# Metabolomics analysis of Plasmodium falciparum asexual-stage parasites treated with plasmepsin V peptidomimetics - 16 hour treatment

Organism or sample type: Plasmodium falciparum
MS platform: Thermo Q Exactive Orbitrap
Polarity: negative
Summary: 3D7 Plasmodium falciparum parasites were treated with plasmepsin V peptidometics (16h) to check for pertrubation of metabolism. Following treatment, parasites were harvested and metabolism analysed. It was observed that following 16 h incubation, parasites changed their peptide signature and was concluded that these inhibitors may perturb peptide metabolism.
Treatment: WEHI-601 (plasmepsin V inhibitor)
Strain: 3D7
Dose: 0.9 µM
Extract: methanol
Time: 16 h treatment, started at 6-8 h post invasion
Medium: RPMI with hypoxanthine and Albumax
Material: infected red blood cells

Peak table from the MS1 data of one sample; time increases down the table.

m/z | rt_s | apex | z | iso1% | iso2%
306.897 | 1635 | 1.6e5 | - | - | -
411.839 | 1635 | 1.2e5 | 1 | 13 | -
494.798 | 1635 | 1.1e5 | 1 | 10 | -
461.813 | 1635 | 6.8e4 | - | - | -
196.936 | 1635 | 6.5e4 | - | - | -
514.795 | 1635 | 6.0e4 | - | - | -
391.843 | 1636 | 1.2e5 | - | - | -
464.821 | 1636 | 9.1e4 | 1 | 16 | -
308.883 | 1637 | 3.2e5 | 1 | 8 | 10
453.830 | 1637 | 7.3e4 | 1 | 8 | 27
341.869 | 1639 | 2.6e5 | 1 | 8 | 7
434.844 | 1639 | 1.9e5 | - | - | -
497.807 | 1639 | 8.3e4 | - | - | -
361.865 | 1640 | 2.4e5 | - | - | -
520.811 | 1640 | 7.0e4 | - | - | -
517.803 | 1640 | 6.8e4 | - | - | -
368.871 | 1640 | 6.4e4 | - | - | -
500.815 | 1641 | 2.6e5 | 1 | 9 | 5
238.913 | 1641 | 2.1e5 | - | - | -
414.847 | 1641 | 1.8e5 | 1 | 11 | 12
450.842 | 1641 | 1.8e5 | 1 | 7 | -
447.833 | 1641 | 1.4e5 | - | - | -
467.830 | 1641 | 1.2e5 | 1 | 18 | -
503.824 | 1641 | 8.7e4 | - | - | -
550.789 | 1641 | 7.7e4 | - | - | -
311.892 | 1642 | 3.0e5 | 1 | 4 | -
364.874 | 1642 | 2.8e5 | - | - | -
470.838 | 1642 | 6.6e4 | - | - | -
397.860 | 1643 | 2.6e5 | - | - | -
417.856 | 1643 | 2.3e5 | 1 | 11 | -
258.909 | 1643 | 1.7e5 | - | - | -
553.797 | 1643 | 7.7e4 | - | - | -
556.807 | 1643 | 7.3e4 | - | - | -
333.886 | 1643 | 6.0e4 | - | - | -
573.795 | 1643 | 5.9e4 | 1 | 25 | -
606.780 | 1644 | 1.0e5 | - | - | -
523.820 | 1644 | 5.9e4 | - | - | -
294.179 | 1648 | 1.6e5 | 1 | 11 | -
436.845 | 1655 | 6.7e4 | - | - | -
236.106 | 1655 | 5.7e4 | - | - | -
348.388 | 1655 | 6.3e4 | - | - | -
431.868 | 1655 | 5.7e4 | - | - | -
632.796 | 1655 | 5.6e4 | - | - | -
559.815 | 1656 | 1.0e5 | - | - | -
579.812 | 1656 | 9.5e4 | - | - | -
389.877 | 1656 | 8.7e4 | - | - | -
96.988 | 1656 | 8.0e4 | - | - | -
314.901 | 1656 | 7.6e4 | - | - | -
373.885 | 1656 | 6.3e4 | - | - | -
738.760 | 1656 | 6.3e4 | - | - | -
368.384 | 1656 | 5.9e4 | - | - | -
665.779 | 1657 | 1.1e5 | - | - | -
171.139 | 1658 | 1.9e5 | - | - | -
112.986 | 1658 | 1.9e5 | - | - | -
263.134 | 1658 | 9.8e4 | - | - | -
908.711 | 1658 | 7.9e4 | - | - | -
685.779 | 1658 | 7.2e4 | - | - | -
1036.654 | 1658 | 6.8e4 | - | - | -
930.691 | 1659 | 2.1e5 | - | - | -
185.155 | 1659 | 1.2e5 | - | - | -
199.007 | 1659 | 1.0e5 | - | - | -
1014.672 | 1659 | 9.7e4 | - | - | -
257.176 | 1659 | 8.3e4 | - | - | -
613.801 | 1659 | 5.5e4 | - | - | -
96.970 | 1660 | 1.8e5 | - | - | -
96.988 | 1660 | 1.2e5 | - | - | -
376.864 | 1660 | 6.8e4 | - | - | -
401.370 | 1660 | 6.4e4 | - | - | -
336.897 | 1660 | 5.6e4 | - | - | -
95.980 | 1661 | 8.7e4 | - | - | -
532.258 | 1661 | 6.1e4 | - | - | -
402.872 | 1661 | 5.8e4 | - | - | -
307.085 | 1661 | 5.7e4 | - | - | -
453.851 | 1662 | 5.9e4 | - | - | -
526.836 | 1662 | 5.8e4 | - | - | -
96.988 | 1663 | 1.2e5 | - | - | -
674.797 | 1663 | 6.5e4 | - | - | -
225.204 | 1663 | 6.1e4 | - | - | -
126.905 | 1663 | 5.5e4 | - | - | -
531.255 | 1664 | 2.0e5 | - | - | -
224.916 | 1664 | 1.0e5 | - | - | -
517.334 | 1664 | 9.2e4 | - | - | -
295.907 | 1664 | 8.4e4 | - | - | -
152.035 | 1664 | 6.2e4 | - | - | -
286.177 | 1665 | 9.4e4 | - | - | -
290.030 | 1665 | 8.0e4 | - | - | -
157.087 | 1665 | 6.4e4 | - | - | -
207.150 | 1666 | 2.2e5 | - | - | -
533.253 | 1666 | 2.0e5 | 1 | 45 | -
235.121 | 1666 | 1.9e5 | - | - | -
206.047 | 1666 | 1.6e5 | - | - | -
233.155 | 1666 | 1.4e5 | - | - | -
250.037 | 1666 | 1.2e5 | - | - | -
158.944 | 1666 | 1.1e5 | - | - | -
246.150 | 1666 | 9.1e4 | - | - | -
802.743 | 1666 | 7.3e4 | - | - | -
494.868 | 1666 | 7.0e4 | - | - | -
495.324 | 1667 | 2.0e5 | - | - | -
652.789 | 1667 | 1.3e5 | - | - | -
155.083 | 1667 | 9.1e4 | - | - | -
138.020 | 1668 | 2.6e5 | - | - | -
492.871 | 1668 | 1.7e5 | - | - | -
512.345 | 1668 | 1.1e5 | - | - | -
451.244 | 1668 | 7.8e4 | - | - | -
242.082 | 1668 | 7.8e4 | - | - | -
123.971 | 1668 | 7.1e4 | - | - | -
115.076 | 1669 | 1.1e5 | - | - | -
453.300 | 1669 | 9.3e4 | - | - | -
312.011 | 1669 | 8.7e4 | - | - | -
239.067 | 1670 | 1.8e5 | - | - | -
221.155 | 1670 | 1.6e5 | - | - | -
225.197 | 1670 | 1.8e5 | - | - | -
220.147 | 1670 | 1.5e5 | - | - | -
229.171 | 1670 | 1.5e5 | - | - | -
488.877 | 1670 | 1.2e5 | - | - | -
206.155 | 1670 | 9.1e4 | - | - | -
145.979 | 1670 | 8.4e4 | - | - | -
154.087 | 1670 | 7.2e4 | - | - | -
570.268 | 1671 | 1.7e5 | - | - | -
213.161 | 1671 | 1.3e5 | - | - | -
129.092 | 1671 | 8.1e4 | - | - | -
490.874 | 1672 | 2.0e5 | - | - | -
169.098 | 1672 | 1.3e5 | - | - | -
250.940 | 1672 | 1.1e5 | - | - | -
619.295 | 1673 | 2.5e5 | - | - | -
356.904 | 1673 | 2.0e5 | - | - | -
229.935 | 1673 | 1.6e5 | - | - | -
122.972 | 1673 | 9.6e4 | - | - | -
267.233 | 1673 | 8.0e4 | - | - | -
135.945 | 1674 | 2.7e5 | - | - | -
137.941 | 1674 | 1.2e5 | - | - | -
335.900 | 1674 | 9.3e4 | - | - | -
184.960 | 1674 | 5.5e4 | - | - | -
292.192 | 1675 | 1.1e5 | - | - | -
381.203 | 1676 | 2.7e5 | - | - | -
145.124 | 1676 | 2.1e5 | - | - | -
558.297 | 1676 | 2.1e5 | - | - | -
122.000 | 1676 | 1.7e5 | - | - | -
620.298 | 1676 | 1.0e5 | - | - | -
297.280 | 1676 | 1.0e5 | - | - | -
215.165 | 1676 | 8.5e4 | - | - | -
597.312 | 1677 | 2.4e5 | - | - | -
517.274 | 1677 | 2.0e5 | - | - | -
451.225 | 1677 | 1.1e5 | - | - | -
353.200 | 1677 | 1.0e5 | - | - | -
185.972 | 1677 | 1.0e5 | - | - | -
823.481 | 1678 | 2.6e5 | 1 | 49 | -
451.278 | 1678 | 2.6e5 | - | - | -
454.338 | 1678 | 2.3e5 | - | - | -
805.446 | 1678 | 2.0e5 | - | - | -
475.317 | 1678 | 1.7e5 | - | - | -
641.277 | 1678 | 1.6e5 | - | - | -
263.134 | 1678 | 1.2e5 | - | - | -
284.268 | 1678 | 1.2e5 | - | - | -
112.833 | 1678 | 1.0e5 | - | - | -
133.066 | 1678 | 7.1e4 | - | - | -
569.265 | 1679 | 3.1e5 | - | - | -
490.306 | 1679 | 2.9e5 | - | - | -
212.075 | 1679 | 2.4e5 | - | - | -
137.025 | 1679 | 1.6e5 | - | - | -
198.059 | 1679 | 1.5e5 | - | - | -
327.180 | 1679 | 1.5e5 | - | - | -
749.491 | 1679 | 1.2e5 | - | - | -
160.077 | 1679 | 9.6e4 | - | - | -
513.431 | 1679 | 7.7e4 | - | - | -
473.276 | 1679 | 6.6e4 | - | - | -
340.204 | 1681 | 3.0e5 | - | - | -
713.476 | 1681 | 1.9e5 | - | - | -
568.834 | 1681 | 9.9e4 | - | - | -
473.346 | 1681 | 6.7e4 | - | - | -
721.462 | 1681 | 2.8e5 | - | - | -
784.467 | 1682 | 2.6e5 | - | - | -
225.198 | 1682 | 2.0e5 | - | - | -
601.258 | 1682 | 1.8e5 | - | - | -
257.212 | 1682 | 1.2e5 | - | - | -
777.523 | 1683 | 3.0e5 | - | - | -
250.145 | 1683 | 2.6e5 | - | - | -
298.156 | 1683 | 1.7e5 | - | - | -
230.155 | 1683 | 1.4e5 | - | - | -
663.258 | 1683 | 1.4e5 | - | - | -
271.228 | 1683 | 1.3e5 | - | - | -
183.012 | 1683 | 1.3e5 | - | - | -
207.954 | 1683 | 6.7e4 | - | - | -
714.478 | 1683 | 6.5e4 | - | - | -
645.148 | 1683 | 5.5e4 | - | - | -
677.454 | 1684 | 2.1e5 | - | - | -
846.468 | 1684 | 1.9e5 | - | - | -
134.047 | 1684 | 1.7e5 | - | - | -
253.217 | 1684 | 1.4e5 | - | - | -
580.280 | 1684 | 1.1e5 | - | - | -
225.191 | 1684 | 9.2e4 | - | - | -
295.908 | 1684 | 5.5e4 | - | - | -
965.669 | 1685 | 2.2e5 | - | - | -
265.148 | 1685 | 1.9e5 | - | - | -
287.161 | 1685 | 1.8e5 | - | - | -
867.445 | 1685 | 1.6e5 | - | - | -
656.640 | 1685 | 9.7e4 | - | - | -
451.263 | 1686 | 2.8e5 | - | - | -
309.174 | 1686 | 1.7e5 | - | - | -
269.248 | 1686 | 1.6e5 | - | - | -
190.944 | 1686 | 1.2e5 | - | - | -
722.466 | 1686 | 1.0e5 | - | - | -
227.202 | 1687 | 2.9e5 | - | - | -
496.299 | 1687 | 2.8e5 | - | - | -
791.539 | 1687 | 1.5e5 | 1 | 67 | -
313.164 | 1687 | 1.3e5 | - | - | -
904.668 | 1687 | 1.1e5 | - | - | -
269.212 | 1687 | 6.9e4 | - | - | -
144.981 | 1687 | 5.5e4 | - | - | -
338.245 | 1688 | 1.6e5 | - | - | -
241.072 | 1688 | 1.4e5 | - | - | -
327.254 | 1688 | 1.1e5 | - | - | -
194.082 | 1688 | 6.2e4 | - | - | -
239.201 | 1688 | 5.5e4 | - | - | -
237.124 | 1689 | 1.8e5 | - | - | -
164.035 | 1689 | 1.6e5 | - | - | -
451.414 | 1689 | 1.4e5 | - | - | -
125.900 | 1689 | 1.2e5 | - | - | -
717.486 | 1689 | 1.2e5 | - | - | -
287.223 | 1689 | 1.1e5 | - | - | -
452.366 | 1689 | 7.0e4 | - | - | -
764.509 | 1690 | 2.5e5 | - | - | -
123.902 | 1690 | 2.4e5 | - | - | -
513.831 | 1690 | 1.6e5 | - | - | -
778.526 | 1690 | 1.5e5 | - | - | -
256.236 | 1690 | 1.5e5 | - | - | -
283.228 | 1690 | 1.0e5 | - | - | -
518.278 | 1690 | 1.0e5 | - | - | -
285.244 | 1690 | 6.2e4 | - | - | -
241.217 | 1691 | 2.0e5 | - | - | -
680.508 | 1692 | 2.7e5 | - | - | -
701.486 | 1692 | 2.3e5 | - | - | -
225.125 | 1692 | 1.6e5 | - | - | -
903.668 | 1692 | 1.6e5 | - | - | -
929.446 | 1692 | 1.1e5 | - | - | -
184.960 | 1692 | 6.1e4 | - | - | -
225.184 | 1692 | 2.7e5 | - | - | -
966.670 | 1692 | 1.5e5 | - | - | -
513.408 | 1692 | 1.4e5 | - | - | -
482.330 | 1692 | 1.2e5 | - | - | -
297.244 | 1692 | 9.6e4 | - | - | -
725.260 | 1692 | 5.9e4 | - | - | -
91.022 | 1693 | 1.9e5 | - | - | -
199.007 | 1693 | 9.2e4 | - | - | -
232.044 | 1694 | 1.9e5 | - | - | -
225.198 | 1694 | 1.7e5 | - | - | -
96.988 | 1694 | 1.5e5 | - | - | -
281.249 | 1694 | 1.2e5 | - | - | -
579.276 | 1695 | 2.4e5 | - | - | -
667.131 | 1695 | 1.0e5 | - | - | -
603.155 | 1695 | 1.0e5 | - | - | -
537.318 | 1695 | 9.6e4 | - | - | -
473.276 | 1695 | 5.7e4 | - | - | -
116.934 | 1696 | 3.0e5 | - | - | -
951.427 | 1696 | 9.2e4 | - | - | -
135.945 | 1698 | 3.2e5 | - | - | -
101.061 | 1698 | 1.1e5 | - | - | -
194.082 | 1698 | 7.8e4 | - | - | -
889.427 | 1698 | 7.3e4 | - | - | -
137.941 | 1699 | 1.5e5 | - | - | -
248.973 | 1699 | 1.1e5 | - | - | -
696.779 | 1700 | 8.3e4 | - | - | -
623.241 | 1700 | 7.8e4 | - | - | -
656.138 | 1701 | 1.4e5 | - | - | -
652.789 | 1701 | 1.2e5 | - | - | -
233.103 | 1701 | 7.0e4 | - | - | -
163.113 | 1701 | 5.8e4 | - | - | -
740.122 | 1702 | 9.5e4 | - | - | -
645.148 | 1702 | 7.5e4 | - | - | -
103.015 | 1702 | 6.8e4 | - | - | -
676.148 | 1702 | 5.8e4 | - | - | -
793.104 | 1704 | 9.0e4 | - | - | -
170.028 | 1704 | 1.0e5 | - | - | -
229.109 | 1706 | 2.2e5 | 1 | 20 | -
120.045 | 1708 | 6.6e4 | - | - | -
420.877 | 1708 | 6.1e4 | - | - | -
214.118 | 1709 | 8.2e4 | - | - | -
1142.621 | 1709 | 6.1e4 | - | - | -
118.041 | 1710 | 7.7e4 | - | - | -
163.051 | 1712 | 7.8e4 | - | - | -
508.836 | 1712 | 5.5e4 | - | - | -
276.110 | 1713 | 9.6e4 | - | - | -
164.035 | 1714 | 1.5e5 | - | - | -
165.031 | 1715 | 9.4e4 | - | - | -
312.011 | 1715 | 6.8e4 | - | - | -
686.281 | 1716 | 7.1e4 | - | - | -
117.929 | 1716 | 6.2e4 | - | - | -
526.835 | 1717 | 1.5e5 | - | - | -
119.050 | 1717 | 5.6e4 | - | - | -
855.727 | 1720 | 6.6e4 | - | - | -
303.909 | 1721 | 7.1e4 | - | - | -
216.994 | 1723 | 7.9e4 | - | - | -
800.775 | 1724 | 5.8e4 | - | - | -
348.022 | 1727 | 6.4e4 | - | - | -
100.978 | 1728 | 5.5e4 | - | - | -
146.025 | 1731 | 7.0e4 | - | - | -
557.842 | 1733 | 7.9e4 | - | - | -
420.877 | 1734 | 6.6e4 | - | - | -
485.854 | 1734 | 5.5e4 | - | - | -
873.383 | 1734 | 6.0e4 | - | - | -
526.834 | 1740 | 1.9e5 | - | - | -
979.348 | 1741 | 6.2e4 | - | - | -
838.060 | 1742 | 7.0e4 | - | - | -
150.002 | 1743 | 2.2e5 | - | - | -
325.904 | 1743 | 6.6e4 | - | - | -
599.833 | 1745 | 6.5e4 | - | - | -
504.860 | 1745 | 5.9e4 | - | - | -
137.036 | 1748 | 8.7e4 | - | - | -
724.773 | 1748 | 6.8e4 | - | - | -
845.229 | 1748 | 5.7e4 | - | - | -
758.770 | 1753 | 7.9e4 | - | - | -
747.790 | 1753 | 7.2e4 | - | - | -
508.837 | 1754 | 6.1e4 | - | - | -
1116.639 | 1755 | 6.7e4 | - | - | -
928.721 | 1756 | 6.0e4 | - | - | -
652.814 | 1757 | 7.2e4 | - | - | -
825.229 | 1757 | 6.4e4 | - | - | -
1056.653 | 1758 | 6.5e4 | - | - | -
845.229 | 1760 | 6.0e4 | - | - | -
724.773 | 1760 | 5.5e4 | - | - | -
758.781 | 1763 | 9.3e4 | - | - | -
686.280 | 1764 | 8.2e4 | - | - | -
789.784 | 1765 | 5.8e4 | - | - | -
873.381 | 1766 | 8.0e4 | - | - | -
842.767 | 1766 | 5.9e4 | - | - | -
652.791 | 1767 | 7.3e4 | - | - | -
420.877 | 1767 | 6.1e4 | - | - | -
196.019 | 1769 | 7.0e4 | - | - | -
557.842 | 1771 | 7.8e4 | - | - | -
944.025 | 1771 | 6.8e4 | - | - | -
813.736 | 1772 | 9.2e4 | - | - | -
325.904 | 1773 | 7.4e4 | - | - | -
188.922 | 1774 | 6.8e4 | - | - | -
149.018 | 1774 | 6.5e4 | - | - | -
648.119 | 1774 | 8.0e4 | - | - | -
855.729 | 1775 | 7.7e4 | - | - | -
966.012 | 1776 | 6.8e4 | - | - | -
185.112 | 1777 | 5.9e4 | - | - | -
702.794 | 1777 | 5.5e4 | - | - | -
303.909 | 1779 | 8.2e4 | - | - | -
739.762 | 1780 | 5.7e4 | - | - | -
906.737 | 1781 | 5.6e4 | - | - | -
772.247 | 1782 | 8.2e4 | - | - | -
666.782 | 1786 | 6.7e4 | - | - | -
633.299 | 1788 | 7.1e4 | - | - | -
758.768 | 1788 | 6.5e4 | - | - | -
119.050 | 1788 | 5.9e4 | - | - | -
700.483 | 1788 | 5.5e4 | - | - | -
121.030 | 1788 | 5.5e4 | - | - | -
686.781 | 1789 | 6.5e4 | - | - | -
939.704 | 1790 | 5.5e4 | - | - | -
560.317 | 1791 | 9.6e4 | - | - | -
747.791 | 1791 | 7.7e4 | - | - | -
970.688 | 1792 | 1.0e5 | - | - | -
979.344 | 1793 | 5.7e4 | - | - | -
683.818 | 1794 | 7.4e4 | - | - | -
736.799 | 1795 | 1.1e5 | - | - | -
716.790 | 1796 | 8.4e4 | - | - | -
1001.334 | 1796 | 5.9e4 | - | - | -
984.175 | 1796 | 5.8e4 | - | - | -
580.815 | 1797 | 5.9e4 | - | - | -
811.763 | 1798 | 5.8e4 | - | - | -
420.877 | 1799 | 6.3e4 | - | - | -
227.202 | 1799 | 6.0e4 | - | - | -
710.122 | 1799 | 5.6e4 | - | - | -
738.114 | 1800 | 7.0e4 | - | - | -
732.428 | 1800 | 6.7e4 | - | - | -
381.203 | 1800 | 6.3e4 | - | - | -
560.317 | 1801 | 9.3e4 | 2 | 52 | -
822.754 | 1802 | 9.1e4 | - | - | -
599.833 | 1803 | 7.0e4 | - | - | -
91.639 | 1804 | 7.1e4 | - | - | -
966.014 | 1804 | 5.7e4 | - | - | -
569.265 | 1807 | 6.9e4 | - | - | -
377.983 | 1809 | 5.8e4 | - | - | -
944.024 | 1810 | 7.8e4 | - | - | -
838.061 | 1811 | 1.3e5 | - | - | -
727.782 | 1811 | 5.9e4 | - | - | -
738.113 | 1812 | 9.8e4 | - | - | -
495.842 | 1812 | 9.8e4 | - | - | -
724.776 | 1812 | 7.8e4 | - | - | -
420.878 | 1813 | 9.1e4 | - | - | -
526.833 | 1813 | 2.0e5 | - | - | -
747.790 | 1813 | 6.7e4 | - | - | -
917.725 | 1813 | 6.4e4 | - | - | -
122.958 | 1813 | 5.8e4 | - | - | -
515.850 | 1814 | 1.2e5 | - | - | -
100.979 | 1814 | 5.5e4 | - | - | -
767.749 | 1815 | 6.4e4 | - | - | -
221.155 | 1815 | 5.9e4 | - | - | -
866.720 | 1816 | 9.1e4 | - | - | -
683.820 | 1816 | 5.9e4 | - | - | -
886.728 | 1817 | 8.5e4 | - | - | -
1089.639 | 1821 | 7.3e4 | - | - | -
633.298 | 1821 | 6.8e4 | - | - | -
864.739 | 1822 | 8.4e4 | - | - | -
845.229 | 1823 | 7.6e4 | - | - | -
928.719 | 1823 | 5.7e4 | - | - | -
94.981 | 1824 | 1.3e5 | - | - | -
752.771 | 1824 | 7.8e4 | - | - | -
